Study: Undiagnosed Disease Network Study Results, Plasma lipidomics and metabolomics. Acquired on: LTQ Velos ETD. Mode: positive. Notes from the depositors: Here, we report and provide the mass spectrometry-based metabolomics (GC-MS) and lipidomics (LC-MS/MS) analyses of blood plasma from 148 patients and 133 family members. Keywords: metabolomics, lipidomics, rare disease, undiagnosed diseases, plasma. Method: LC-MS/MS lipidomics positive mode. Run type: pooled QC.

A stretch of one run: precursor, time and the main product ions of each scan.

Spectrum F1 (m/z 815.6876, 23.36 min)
184.057 [999], 797.779 [305], 185.041 [293], 186.118 [97], 806.710 [36]

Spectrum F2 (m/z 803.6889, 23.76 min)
184.148 [999], 784.824 [183], 185.043 [165], 785.818 [75], 186.049 [25]

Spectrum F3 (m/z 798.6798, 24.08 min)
184.073 [999], 264.268 [243], 185.077 [85], 278.283 [36], 282.280 [30], 614.628 [21]

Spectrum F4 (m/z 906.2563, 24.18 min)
355.069 [999], 341.017 [699], 359.028 [684], 221.084 [659], 149.045 [452], 281.051 [430]
299.061 [394], 225.043 [373], 429.088 [325], 184.073 [301], 285.009 [287], 239.094 [236]
415.036 [194], 400.984 [172], 266.999 [86], 207.032 [81], 344.976 [77], 147.065 [76]
167.055 [74], 418.995 [67], 475.003 [56], 185.077 [46], 295.102 [41], 326.965 [39]
324.986 [31], 209.011 [27], 489.055 [26]

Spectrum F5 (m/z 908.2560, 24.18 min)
429.089 [999], 431.088 [815], 430.113 [656], 355.107 [585], 357.087 [331], 356.070 [323]
341.043 [206], 343.067 [133], 281.058 [111], 342.007 [107], 891.311 [100], 505.123 [72]
267.050 [64], 358.969 [58], 503.089 [58], 890.478 [57], 279.129 [52], 504.138 [50]
283.110 [47], 282.135 [45], 299.086 [40], 221.081 [39], 269.031 [35], 361.023 [33]
285.027 [28], 295.057 [28], 325.072 [26], 360.085 [25], 653.148 [23], 579.264 [22]
371.086 [20]

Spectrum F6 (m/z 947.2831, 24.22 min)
815.913 [999], 929.049 [208], 837.900 [131], 929.978 [127], 708.718 [110], 886.787 [102]
887.863 [94], 815.301 [91], 864.951 [91], 912.033 [84], 930.919 [73], 883.971 [65]
859.705 [63], 709.661 [63], 911.417 [62], 835.533 [58], 645.115 [53], 585.448 [48]
635.021 [48], 901.860 [47], 900.101 [46], 888.824 [44], 829.939 [44], 889.874 [41]
646.991 [39], 864.295 [38], 817.764 [37], 824.310 [35], 860.527 [34], 871.891 [33]
937.793 [33], 649.643 [33], 788.733 [32], 616.460 [30], 939.151 [29], 795.329 [28]

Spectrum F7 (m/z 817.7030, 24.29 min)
184.062 [999], 799.813 [287], 185.040 [233], 186.071 [79], 798.945 [29]

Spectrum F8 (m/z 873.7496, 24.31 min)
873.751 [999], 855.568 [507], 856.583 [245], 837.712 [215], 843.891 [163], 635.516 [147]
690.101 [143], 814.620 [135], 815.613 [84], 690.732 [83], 844.740 [72], 184.083 [64]
590.545 [62], 813.736 [53], 838.838 [50], 599.553 [44], 634.899 [42], 558.134 [40]
743.465 [40], 632.686 [38], 399.284 [37], 614.311 [37], 799.531 [36], 633.639 [33]
826.204 [33], 617.777 [32], 672.851 [30], 636.395 [28], 645.628 [26], 864.851 [26]
311.188 [26], 655.490 [25], 600.476 [25], 828.826 [24], 711.655 [24], 857.554 [23]

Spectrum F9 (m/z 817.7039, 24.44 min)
184.049 [999], 799.847 [260], 185.052 [226], 186.056 [82], 757.703 [31], 798.983 [31]

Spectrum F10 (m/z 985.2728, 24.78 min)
431.115 [999], 506.140 [993], 432.146 [678], 967.042 [547], 430.081 [529], 505.167 [520]
433.152 [514], 357.125 [480], 283.081 [447], 507.175 [431], 429.090 [377], 356.140 [369]
508.252 [367], 504.157 [366], 281.051 [355], 282.027 [347], 925.706 [341], 503.132 [277]
355.171 [231], 967.917 [229], 343.061 [222], 284.039 [221], 342.037 [210], 358.030 [209]
642.728 [198], 968.558 [197], 299.038 [179], 924.986 [177], 900.601 [174], 851.805 [168]
300.044 [164], 434.166 [159], 302.163 [144], 660.722 [138], 949.814 [127], 301.162 [125]

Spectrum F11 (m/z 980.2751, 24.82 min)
281.051 [999], 355.070 [966], 341.018 [935], 221.084 [923], 149.045 [910], 359.028 [835]
299.061 [813], 225.042 [632], 415.036 [453], 285.009 [334], 239.095 [299], 429.087 [287]
344.975 [179], 400.984 [178], 266.998 [136], 167.055 [108], 147.064 [108], 475.003 [103]
207.032 [101], 326.966 [93], 295.102 [84], 324.983 [50], 857.929 [48], 380.194 [47]
800.026 [47], 136.942 [46], 461.990 [44], 328.409 [42], 895.715 [40]

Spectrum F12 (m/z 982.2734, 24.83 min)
221.084 [999], 149.044 [926], 281.050 [918], 355.069 [821], 299.060 [808], 359.027 [789]
225.042 [726], 341.017 [670], 357.068 [378], 285.008 [369], 239.095 [353], 282.052 [333]
415.038 [304], 356.071 [297], 360.028 [280], 342.017 [266], 300.060 [260], 283.045 [257]
343.020 [238], 576.475 [234], 361.025 [232], 301.054 [204], 400.983 [170], 429.082 [168]
147.065 [157], 801.345 [142], 637.399 [140], 499.967 [136], 196.107 [136], 451.524 [133]
513.189 [131], 188.213 [130], 199.024 [130], 452.353 [130], 474.461 [127], 521.294 [124]
